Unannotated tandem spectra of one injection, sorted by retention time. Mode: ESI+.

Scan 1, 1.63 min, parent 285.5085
mass: [149.010,164.989,181.183,193.997,225.112,239.938,242.212,244.997,253.252,265.053,265.176,265.257,266.994,283.089,283.150,283.257]
i: [1000,400,964,927,909,782,709,727,491,691,709,545,455,600,619,836]

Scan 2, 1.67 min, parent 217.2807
mass: [130.000,134.941,144.093,168.919,171.992,183.098,186.000,189.128,195.078,200.202,200.937,215.010,215.057,215.232]
i: [815,796,667,148,1000,833,982,871,796,111,482,611,574,630]

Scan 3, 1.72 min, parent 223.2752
mass: [131.005,138.091,138.950,140.910,141.957,159.955,177.003,182.978,183.984,184.984,185.030,206.245,206.940,207.097,207.143,209.970]
i: [367,408,337,643,1000,398,357,520,347,439,674,61,357,408,367,480]

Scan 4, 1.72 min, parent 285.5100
mass: [103.073,115.036,152.135,178.991,181.191,193.999,202.990,212.005,225.115,225.154,228.233,235.143,237.005,243.222,244.941,246.051,265.254,268.142]
i: [755,1000,632,684,684,912,667,895,930,719,579,632,667,579,807,807,684,719]

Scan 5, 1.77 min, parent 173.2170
mass: [93.977,125.960,126.952,132.004,134.009,137.062,158.009,170.212]
i: [203,627,695,695,220,661,1000,102]

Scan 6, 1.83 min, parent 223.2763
mass: [97.974,130.996,140.965,141.956,158.169,163.108,170.957,174.976,179.084,180.057,181.049,184.081,192.135,197.992,207.008,209.040,219.031,221.115]
i: [700,583,1000,950,850,767,867,567,950,817,800,850,617,867,667,617,784,767]

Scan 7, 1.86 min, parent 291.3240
mass: [78.098,93.901,123.044,139.038,147.045,160.134,161.135,165.056,207.073,211.944,231.070,245.041,247.028,248.105,249.065,272.841,289.072,289.226]
i: [161,215,452,487,218,1000,161,161,207,234,180,165,184,169,161,211,199,230]

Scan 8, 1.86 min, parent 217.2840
mass: [127.998,144.081,177.000,183.097,197.000,201.115,215.127]
i: [935,891,805,978,217,1000,848]

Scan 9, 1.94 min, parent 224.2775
mass: [112.958,135.015,141.958,143.008,151.111,182.965,182.984,183.970,195.178,207.063,221.873]
i: [1000,981,736,849,396,868,641,679,849,943,812]

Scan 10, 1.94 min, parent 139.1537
mass: [98.957,116.968,118.005,121.967,137.057]
i: [410,320,60,1000,450]

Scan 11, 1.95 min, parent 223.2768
mass: [97.982,119.086,131.009,135.131,141.955,165.977,167.106,174.992,182.976,183.138,183.981,189.161,192.020,193.035,193.999,198.138,200.988,204.085]
i: [255,210,293,287,1000,255,210,210,261,280,229,369,382,350,217,331,217,299]

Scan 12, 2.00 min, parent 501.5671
mass: [128.984,161.094,192.972,208.009,210.966,234.838,267.973,277.020,299.078,325.184,341.106,353.844,371.110,386.094,433.467,446.134,449.430,467.125]
i: [863,764,902,961,1000,647,686,804,921,745,666,706,706,804,882,804,725,706]

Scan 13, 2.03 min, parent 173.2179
mass: [81.868,130.039,131.928,132.002,141.092,153.961,158.001,171.099]
i: [65,337,294,348,478,468,326,1000]

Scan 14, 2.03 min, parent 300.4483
mass: [115.076,122.039,137.059,146.980,149.018,153.128,197.137,240.231,251.123,257.248,259.005,259.063,262.072,268.074,282.032,283.168,284.047,285.283]
i: [232,238,1000,193,188,232,249,210,199,287,260,271,215,271,210,227,199,260]

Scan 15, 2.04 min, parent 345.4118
mass: [144.066,153.058,154.038,154.067,155.032,163.065,177.830,185.079,186.081,239.239,241.086,262.114,287.056,306.890,307.026,308.087,318.101,343.096]
i: [346,362,362,531,269,285,469,1000,269,300,338,246,285,300,300,292,454,261]

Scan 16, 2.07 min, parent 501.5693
mass: [137.069,176.916,183.981,261.052,323.060,352.894,360.238,394.979,395.059,396.963,413.263,413.988,415.280,433.782,434.051,449.038,489.157,499.478]
i: [1000,697,834,773,606,682,894,621,834,788,667,819,682,743,667,606,652,864]

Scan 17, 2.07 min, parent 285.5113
mass: [123.044,125.096,127.048,139.039,149.134,169.048,201.191,239.046,244.991,246.007,246.966,247.235,248.243,265.251,283.161]
i: [820,700,540,340,860,1000,840,400,740,820,500,880,640,700,600]

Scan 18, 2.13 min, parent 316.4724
mass: [76.105,111.078,158.096,159.073,167.070,175.031,185.084,197.078,200.883,209.082,221.029,227.095,231.061,239.883,241.061,275.895,281.113,299.150]
i: [1000,589,857,661,875,607,607,875,803,785,803,643,643,643,768,678,625,911]

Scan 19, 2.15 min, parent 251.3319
mass: [109.099,133.062,136.076,167.057,176.075,176.990,190.059,198.943,205.107,228.092,232.075,237.151,242.029]
i: [636,891,818,945,618,727,855,563,127,1000,818,709,582]

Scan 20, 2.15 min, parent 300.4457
mass: [137.057,170.999,177.114,200.188,235.119,239.238,241.083,257.136,259.062,268.071,268.093,273.110,274.111,282.066,283.179,285.004,292.019,298.174]
i: [1000,231,260,243,243,410,254,249,376,364,237,462,237,382,266,231,277,272]

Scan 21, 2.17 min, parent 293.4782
mass: [95.995,102.090,123.044,132.098,140.102,142.125,160.135,161.137,165.050,223.009,227.953,233.982,234.905,236.062,247.971,273.222,275.734,291.071]
i: [542,470,434,506,566,542,1000,566,530,554,470,482,518,530,566,482,446,566]

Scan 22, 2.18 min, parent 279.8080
mass: [98.975,168.054,175.095,177.128,189.007,196.130,197.925,208.078,219.058,219.214,223.087,223.203,224.050,234.981,245.041,259.067,264.027,270.186]
i: [491,389,352,389,370,454,269,417,352,370,222,269,444,500,250,1000,315,204]

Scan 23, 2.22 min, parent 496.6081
mass: [174.033,185.086,186.087,207.074,209.086,229.063,241.058,259.082,271.026,311.122,317.105,320.654,347.122,348.141,365.452,369.124,425.120,442.150]
i: [527,1000,441,516,430,527,452,462,452,473,559,624,538,548,376,409,409,570]

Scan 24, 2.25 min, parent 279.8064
mass: [111.924,131.005,136.071,152.943,158.990,219.072,219.120,238.056,259.067,259.117,260.066,260.140,263.062,263.233,264.089,265.251,268.068,270.055]
i: [560,303,349,404,349,339,339,404,514,358,1000,284,367,385,449,449,495,376]

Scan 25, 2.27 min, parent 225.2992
mass: [100.086,109.074,112.036,113.965,121.101,121.967,127.111,137.059,145.932,155.000,183.095,195.061,195.122,197.114,202.981,207.060,209.155,223.097]
i: [1000,967,780,628,746,661,916,644,678,899,814,848,831,729,797,729,1000,950]

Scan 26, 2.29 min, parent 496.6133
mass: [105.853,122.986,124.048,125.060,126.893,185.077,208.977,231.018,281.096,283.997,314.017,317.113,318.123,337.021,403.135,408.123,432.445,439.140]
i: [374,344,397,427,336,656,305,473,1000,336,321,313,305,382,321,359,397,389]

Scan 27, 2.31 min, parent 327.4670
mass: [154.067,161.092,234.990,249.071,260.063,267.094,267.275,269.010,275.123,282.089,285.274,291.044,299.106,301.060,306.058,309.076,313.897,325.162]
i: [656,484,548,441,452,452,828,516,581,570,1000,484,635,495,570,473,441,893]

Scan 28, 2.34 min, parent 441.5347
mass: [179.980,184.995,193.049,203.032,218.993,241.117,242.841,263.087,287.994,327.239,359.030,375.122,399.098,403.138,405.146,423.190,426.081,439.169]
i: [1000,915,762,678,762,712,762,729,712,712,729,864,847,729,729,813,695,695]

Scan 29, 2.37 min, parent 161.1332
mass: [97.974,116.109,121.972,141.957,142.963,144.937,159.146]
i: [1000,559,597,480,559,506,532]

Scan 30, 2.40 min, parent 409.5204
mass: [110.101,116.070,149.044,158.051,168.098,226.867,231.076,307.092,325.905,340.110,345.081,361.727,362.996,364.084,365.148,366.727,369.066,388.188]
i: [646,613,871,694,742,710,1000,791,677,677,855,629,629,629,646,968,710,742]

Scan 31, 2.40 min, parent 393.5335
mass: [135.075,141.071,158.004,181.044,187.043,195.103,200.844,211.136,215.072,218.919,280.078,283.160,303.117,308.932,310.084,322.099,346.076,373.252]
i: [859,666,877,719,772,1000,772,947,719,649,754,965,631,631,930,579,684,684]

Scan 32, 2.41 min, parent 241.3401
mass: [101.066,118.882,132.098,143.103,151.021,161.132,183.093,195.120,197.132,197.143,201.013,213.083,221.053,223.205,225.139,234.984,239.049,239.122]
i: [596,596,769,711,865,807,750,827,730,1000,654,577,615,558,903,634,903,788]

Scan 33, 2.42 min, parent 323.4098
mass: [109.062,192.950,201.050,213.098,218.243,225.025,234.987,263.087,265.108,265.251,267.280,268.282,276.061,279.050,285.277,298.947,321.046,321.235]
i: [373,339,297,347,373,415,331,432,297,458,1000,322,322,390,305,347,313,331]

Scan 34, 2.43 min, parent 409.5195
mass: [109.030,112.009,133.028,154.082,255.969,259.127,273.896,278.120,278.157,304.917,320.993,325.338,334.866,335.121,344.911,388.279,391.783,394.248]
i: [654,519,673,731,1000,788,539,846,692,577,539,827,577,750,654,904,596,827]

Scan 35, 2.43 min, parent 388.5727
mass: [136.085,167.034,207.132,208.135,221.139,251.031,251.896,255.273,267.075,293.861,301.091,328.096,345.022,348.182,355.241,371.224,372.232,373.233]
i: [421,333,544,360,447,474,430,404,421,342,500,395,579,342,447,1000,324,324]

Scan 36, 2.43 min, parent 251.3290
mass: [130.064,131.976,139.828,140.104,146.975,148.040,173.820,193.190,202.208,203.083,219.055,220.072,246.869,249.108,249.147,249.253]
i: [656,639,951,557,607,213,607,459,557,803,689,410,590,1000,820,443]

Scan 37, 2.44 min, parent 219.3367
mass: [119.086,134.948,161.979,163.029,169.222,169.913,175.999,177.090,200.131,202.035,217.107]
i: [522,435,330,191,148,278,322,409,469,383,1000]

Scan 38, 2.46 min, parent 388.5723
mass: [95.087,109.070,123.114,131.087,135.080,154.020,177.106,191.147,207.136,222.080,225.148,269.934,297.067,311.923,321.071,329.175,371.172,371.224]
i: [506,285,247,279,222,272,279,386,1000,304,266,310,329,247,297,240,240,810]

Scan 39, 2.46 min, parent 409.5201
mass: [98.964,105.851,123.042,165.063,174.947,187.972,188.068,249.078,250.077,278.157,323.224,324.940,329.157,338.883,369.227,393.151,407.187,407.229]
i: [607,410,279,246,639,1000,295,738,623,607,524,705,508,705,771,344,623,902]

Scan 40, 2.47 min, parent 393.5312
mass: [99.099,150.030,167.032,200.126,209.075,213.159,237.121,270.173,280.911,284.873,301.105,311.175,312.675,329.168,330.212,357.133,374.734,391.252]
i: [683,810,794,715,873,826,715,937,858,730,699,667,1000,651,730,746,873,699]

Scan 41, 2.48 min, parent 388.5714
mass: [107.963,121.099,123.078,162.152,165.129,193.852,203.055,207.137,209.020,209.138,222.030,225.142,227.173,306.023,352.080,355.084,371.225,371.264]
i: [204,215,230,215,298,204,194,1000,278,288,215,236,225,325,241,278,597,283]

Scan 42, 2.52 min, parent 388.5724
mass: [122.101,133.083,135.941,145.047,145.183,146.091,164.128,177.115,207.137,265.160,274.064,279.156,303.013,343.136,353.207,364.209,371.223,372.230]
i: [137,188,140,170,146,134,134,209,457,140,137,137,149,134,128,146,1000,215]

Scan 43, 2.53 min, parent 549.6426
mass: [163.075,181.094,207.066,249.923,254.041,291.115,321.010,327.062,327.214,406.741,431.464,483.178,508.592,509.476,517.243,526.999,528.991,547.988]
i: [982,607,572,875,572,714,822,625,768,785,768,643,1000,589,661,893,857,875]

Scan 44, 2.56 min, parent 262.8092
mass: [84.867,143.094,155.017,158.069,158.993,168.973,173.128,186.119,193.098,213.020,227.074,231.048,238.068,238.111,242.088,242.184,251.082,261.106]
i: [327,309,382,400,291,273,354,418,382,446,400,391,455,300,1000,309,982,309]

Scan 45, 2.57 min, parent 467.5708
mass: [131.041,175.039,182.960,224.104,226.077,258.081,271.125,286.278,374.656,377.171,383.199,407.227,423.133,424.075,431.043,443.964,459.933,464.360]
i: [560,587,680,507,493,493,560,573,853,1000,693,493,573,613,640,706,493,533]

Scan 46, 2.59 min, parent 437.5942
mass: [151.197,173.128,203.032,207.066,209.046,250.842,252.999,255.127,263.117,267.081,276.994,288.038,318.908,358.386,375.103,398.129,421.232,431.717]
i: [737,667,807,807,754,649,579,614,894,667,824,965,912,1000,702,684,579,702]

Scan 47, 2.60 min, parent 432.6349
mass: [120.085,137.062,177.114,180.977,193.085,211.067,225.040,325.234,339.179,341.080,360.151,367.093,383.071,393.001,415.250,416.259,417.251,424.358]
i: [204,289,259,174,259,174,169,179,179,199,254,174,224,274,1000,398,303,284]

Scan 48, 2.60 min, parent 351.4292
mass: [171.072,182.777,185.975,191.807,211.955,221.017,227.986,251.126,255.012,272.854,289.096,308.153,315.132,317.339,330.063,343.653,349.125,349.164]
i: [630,602,1000,507,644,479,602,520,479,753,493,602,520,520,630,685,602,657]

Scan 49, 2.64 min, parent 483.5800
mass: [133.023,133.062,153.069,194.068,209.080,211.070,262.072,262.949,309.132,315.124,332.112,333.102,369.009,412.184,449.156,449.755,463.156,469.294]
i: [645,645,565,791,774,726,565,855,726,1000,774,629,839,581,774,661,710,645]

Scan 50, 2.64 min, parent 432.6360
mass: [102.948,113.074,177.090,177.111,186.002,209.083,213.121,219.084,221.140,257.107,277.116,309.191,313.203,373.160,393.984,413.077,415.251,416.258]
i: [225,233,161,221,181,221,201,193,229,189,197,201,169,209,213,177,1000,442]

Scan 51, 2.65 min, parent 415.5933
mass: [99.064,110.983,133.085,165.058,221.133,222.178,223.143,239.055,243.110,338.136,341.208,355.076,355.169,368.234,397.277,399.038,403.250,413.324]
i: [424,315,1000,402,446,402,272,598,500,337,380,326,141,359,478,174,228,619]

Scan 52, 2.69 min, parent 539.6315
mass: [189.098,219.029,232.145,238.910,241.037,255.076,257.005,286.945,303.914,323.078,342.202,416.128,421.041,432.213,480.476,493.095,500.349,507.512]
i: [650,750,717,850,717,617,667,783,683,567,700,600,667,650,750,717,1000,633]

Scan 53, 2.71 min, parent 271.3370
mass: [81.920,117.071,123.913,139.006,177.056,183.033,183.078,209.072,209.112,224.086,229.010,229.217,231.055,235.131,239.067,247.035,269.139,269.151]
i: [902,688,475,934,574,787,541,525,688,853,1000,574,656,541,607,853,525,705]

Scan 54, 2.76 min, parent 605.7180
mass: [128.963,160.056,249.106,267.120,286.036,291.091,295.087,305.143,361.231,367.112,397.054,560.229,563.776,584.512,602.688,603.206,603.719,604.207]
i: [612,821,657,612,761,657,627,657,821,657,776,612,747,672,761,761,1000,627]

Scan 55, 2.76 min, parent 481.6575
mass: [175.948,204.079,258.119,263.133,267.149,307.026,308.862,321.075,330.692,333.033,350.908,392.760,418.367,434.163,442.652,443.260,479.351,480.100]
i: [604,830,698,962,717,717,849,717,679,774,736,698,1000,830,755,717,849,717]

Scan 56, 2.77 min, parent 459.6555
mass: [130.082,133.086,172.106,179.132,203.097,207.109,221.139,237.127,239.089,272.148,309.177,311.094,328.208,369.036,381.219,421.171,429.710,457.130]
i: [720,573,610,586,500,463,1000,647,512,476,525,549,463,525,488,512,525,573]

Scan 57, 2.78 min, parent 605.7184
mass: [105.030,191.070,234.134,267.123,279.133,291.166,297.141,307.159,313.072,318.176,405.206,405.655,461.137,507.516,549.088,602.297,602.708,604.154]
i: [859,789,912,877,948,948,895,948,930,807,807,912,859,807,824,982,859,1000]

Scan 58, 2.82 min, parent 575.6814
mass: [142.027,167.073,203.018,265.079,287.097,329.131,350.048,379.059,395.193,417.171,425.071,454.009,476.081,545.202,554.594,567.349,573.264,574.169]
i: [723,739,615,615,600,631,646,615,646,600,769,739,692,569,662,1000,815,862]

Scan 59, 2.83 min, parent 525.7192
mass: [112.047,133.069,143.096,151.038,175.076,181.050,185.080,189.092,193.246,219.103,238.053,295.082,302.089,322.088,392.836,508.164,515.069,523.272]
i: [277,263,258,459,273,698,321,230,230,1000,282,244,234,230,239,220,277,225]

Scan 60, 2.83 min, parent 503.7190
mass: [111.011,133.086,201.055,211.073,219.117,230.855,239.079,300.718,328.024,332.018,364.088,373.068,381.039,387.288,412.031,423.105,436.521,460.236]
i: [582,1000,620,607,570,557,544,607,646,582,595,722,709,620,658,646,595,570]

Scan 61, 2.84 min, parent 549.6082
mass: [85.942,122.068,185.986,235.998,267.166,272.026,284.282,309.132,341.139,376.217,467.680,472.117,475.205,479.800,480.292,486.144,493.315,547.153]
i: [949,1000,776,655,655,604,966,690,759,896,949,638,655,672,621,845,621,776]

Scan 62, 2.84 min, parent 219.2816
mass: [95.944,117.067,129.065,131.089,144.053,146.982,149.013,151.038,153.954,155.069,167.106,168.069,173.060,176.075,177.090,189.088,190.095,217.107]
i: [463,500,573,512,451,415,744,390,402,439,549,793,671,622,537,1000,634,585]

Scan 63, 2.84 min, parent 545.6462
mass: [107.052,119.047,142.108,205.049,225.040,270.320,276.967,279.316,297.196,310.179,316.093,340.775,433.086,454.090,500.050,509.495,528.185,543.290]
i: [871,677,790,758,871,1000,952,823,758,823,839,645,855,887,742,887,710,758]

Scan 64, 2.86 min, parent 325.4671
mass: [83.086,137.055,204.105,220.134,239.153,265.143,267.124,267.268,268.162,283.076,285.277,286.275,291.091,303.114,304.067,308.129,323.140,323.203]
i: [465,386,386,404,438,438,386,719,719,421,798,395,404,474,500,447,1000,482]

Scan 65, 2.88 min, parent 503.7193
mass: [133.087,177.112,205.095,245.003,267.156,306.999,327.088,338.074,341.135,359.023,366.073,388.138,390.120,413.257,414.016,445.164,446.138,457.160]
i: [1000,366,298,313,321,237,298,305,237,260,420,344,328,275,374,237,298,275]

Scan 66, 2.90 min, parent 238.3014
mass: [103.054,109.099,120.024,120.083,123.044,133.085,135.112,142.117,159.083,166.084,178.959,181.092,192.098,192.125,203.035,207.095,219.011,219.106]
i: [375,406,417,1000,458,594,365,417,531,781,375,385,615,385,396,375,417,417]

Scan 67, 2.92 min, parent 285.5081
mass: [109.108,115.074,128.986,137.020,142.160,144.107,145.047,146.053,151.038,155.104,177.112,181.049,219.143,225.216,250.213,268.165,283.151,283.271]
i: [636,675,545,571,532,519,506,688,506,519,506,506,506,532,571,675,1000,610]

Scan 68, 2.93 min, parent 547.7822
mass: [107.113,114.858,131.066,133.085,173.005,186.054,289.939,298.095,311.206,327.210,352.094,414.182,442.695,484.159,500.162,503.299,516.981,545.197]
i: [242,264,236,676,319,247,275,242,286,275,319,291,242,242,242,269,242,1000]

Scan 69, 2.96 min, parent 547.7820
mass: [127.077,177.111,181.046,208.043,221.136,251.126,265.137,289.177,294.998,307.166,309.226,347.010,352.214,353.211,431.485,499.161,526.999,545.211]
i: [430,890,560,520,1000,480,490,420,490,550,520,440,420,450,430,520,520,870]

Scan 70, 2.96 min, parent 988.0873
mass: [175.163,373.025,393.084,405.050,416.046,419.087,475.123,489.155,505.128,506.133,507.138,507.218,540.201,547.178,621.063,633.014,747.498,881.718]
i: [177,138,188,149,156,138,149,134,1000,199,232,177,134,177,141,145,159,149]

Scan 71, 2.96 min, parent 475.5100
mass: [119.086,162.030,177.088,231.875,234.987,297.139,298.146,319.241,321.021,336.970,349.177,354.967,356.055,361.092,437.215,441.251,467.344,468.032]
i: [545,545,688,571,558,1000,467,714,584,649,519,532,610,662,688,610,571,649]

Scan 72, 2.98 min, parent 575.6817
mass: [128.068,175.018,187.040,207.095,216.106,227.209,269.088,287.050,295.066,313.139,337.083,343.100,397.137,415.130,418.155,428.701,443.176,573.230]
i: [746,644,627,661,644,797,746,695,762,898,983,762,627,1000,610,729,797,712]

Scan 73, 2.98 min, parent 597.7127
mass: [168.069,186.926,217.084,221.077,230.076,233.077,249.114,266.948,267.117,283.143,351.180,355.177,365.042,373.120,397.173,407.046,421.204,437.977]
i: [506,735,552,506,632,908,1000,586,540,506,494,483,471,506,471,598,494,586]

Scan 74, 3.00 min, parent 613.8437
mass: [137.057,152.079,181.052,267.156,283.890,323.182,338.927,375.146,402.101,415.167,418.159,421.155,422.663,427.289,454.892,519.073,552.085,598.252]
i: [518,592,1000,494,605,506,617,617,617,555,494,469,482,482,617,555,617,506]

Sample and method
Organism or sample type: Homo sapiens
Acquired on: maXis
Preparation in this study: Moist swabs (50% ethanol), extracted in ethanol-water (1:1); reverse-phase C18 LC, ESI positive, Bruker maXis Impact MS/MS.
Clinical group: healthy
Extract: ethanol-water (1:1)
Material: skin swab
Method: electrospray ionization (positive), C18 reverse phase, maXis Impact
Project: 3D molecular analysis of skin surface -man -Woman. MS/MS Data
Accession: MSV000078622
